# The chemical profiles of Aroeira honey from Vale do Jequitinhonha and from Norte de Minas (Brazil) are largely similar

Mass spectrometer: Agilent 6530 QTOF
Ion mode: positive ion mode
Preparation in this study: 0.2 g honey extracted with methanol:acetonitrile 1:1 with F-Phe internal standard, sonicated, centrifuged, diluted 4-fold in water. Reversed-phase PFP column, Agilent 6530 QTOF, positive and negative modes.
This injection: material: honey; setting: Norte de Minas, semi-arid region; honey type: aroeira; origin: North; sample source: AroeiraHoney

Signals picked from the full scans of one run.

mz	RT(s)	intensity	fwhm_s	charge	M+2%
303.148	599	1.0e3	2	-	-
310.126	599	9.9e2	4	-	-
128.107	599	9.6e2	19	-	-
216.125	599	9.5e2	11	-	-
215.080	600	1.7e3	6	-	-
266.139	600	1.6e3	4	-	-
279.158	600	1.3e3	7	-	-
233.136	600	1.2e3	15	-	-
549.214	600	1.0e3	17	-	-
330.134	600	3.1e3	5	-	-
221.117	600	1.1e3	4	-	-
135.080	600	1.1e3	16	-	-
348.101	600	1.1e3	4	-	-
164.928	600	1.1e3	12	-	-
289.125	600	1.1e3	7	-	-
158.096	601	1.9e3	6	-	-
384.159	601	1.3e3	4	-	-
127.036	601	1.0e3	2	-	-
150.128	601	1.1e3	5	-	-
186.151	601	1.0e3	4	-	-
382.148	602	1.5e3	51	-	-
144.101	602	1.1e3	26	-	-
305.157	602	1.7e3	7	-	-
118.086	603	3.1e3	53	-	-
127.039	603	1.7e3	8	-	-
391.285	603	1.5e3	16	-	-
393.106	603	1.1e3	3	-	-
151.030	603	9.9e2	5	-	-
477.822	603	9.6e2	19	-	-
149.061	603	1.8e3	5	-	-
373.040	603	1.8e3	6	-	-
167.070	603	1.1e3	4	-	-
273.093	603	9.9e2	6	-	-
179.070	604	2.6e3	5	-	-
255.112	604	2.4e3	6	-	-
147.044	604	9.9e2	4	-	-
209.114	604	4.1e3	4	1	-
367.129	604	2.6e3	3	1	-
363.197	604	2.1e3	5	-	-
151.112	604	2.0e3	4	-	-
348.110	604	1.1e3	4	-	-
124.039	604	1.1e3	15	-	-
363.200	605	2.3e3	5	-	-
357.152	605	1.9e3	6	-	-
148.076	605	1.7e3	11	-	-
261.052	605	1.4e3	3	-	-
249.112	605	1.2e3	3	-	-
353.302	605	1.1e3	16	-	-
131.069	605	1.1e3	10	-	-
289.159	605	1.1e3	9	-	-
533.218	605	1.0e3	8	-	-
134.096	605	1.0e3	10	-	-
162.112	605	1.0e3	6	-	-
362.197	605	2.6e3	4	-	-
383.098	605	2.6e3	5	-	-
150.092	605	2.4e3	5	-	-
423.087	605	2.1e3	5	-	-
133.100	605	1.1e3	8	-	-
153.137	605	1.1e3	19	-	-
194.082	606	3.7e3	4	-	-
132.044	606	2.7e3	12	-	-
206.082	606	2.5e3	4	-	-
122.069	606	2.0e3	7	-	-
333.155	606	1.8e3	7	-	-
231.076	606	1.7e3	4	-	-
121.087	606	1.7e3	4	-	-
136.076	606	1.7e3	5	-	-
259.152	606	1.5e3	19	-	-
133.064	606	1.5e3	7	-	-
162.092	606	1.4e3	8	-	-
292.156	606	1.1e3	5	-	-
475.056	606	1.1e3	3	-	-
377.089	606	1.0e3	3	-	-
345.150	606	1.0e3	5	-	-
160.076	606	1.0e3	4	-	-
437.232	606	9.7e2	8	-	-
141.957	606	9.7e2	4	-	-
194.080	606	3.6e3	5	-	-
315.156	606	1.8e3	20	-	-
314.128	607	1.6e3	4	-	-
254.118	607	1.3e3	6	-	-
109.029	607	1.2e3	10	-	-
186.148	607	1.2e3	16	-	-
126.965	607	1.0e3	4	-	-
118.065	607	9.7e2	4	-	-
300.121	607	2.6e3	6	-	-
343.134	607	1.4e3	9	-	-
127.073	607	1.3e3	24	-	-
103.054	607	1.2e3	7	-	-
476.307	608	2.1e3	4	-	-
459.280	608	1.7e3	4	-	-
167.062	608	1.4e3	7	-	-
324.110	608	1.3e3	3	-	-
141.003	608	1.1e3	9	-	-
348.108	609	1.4e3	3	-	-
207.031	609	1.0e3	15	-	-
152.982	609	9.5e2	8	-	-
333.187	609	2.4e3	12	-	-
267.114	609	1.4e3	5	-	-
211.087	609	1.3e3	3	-	-
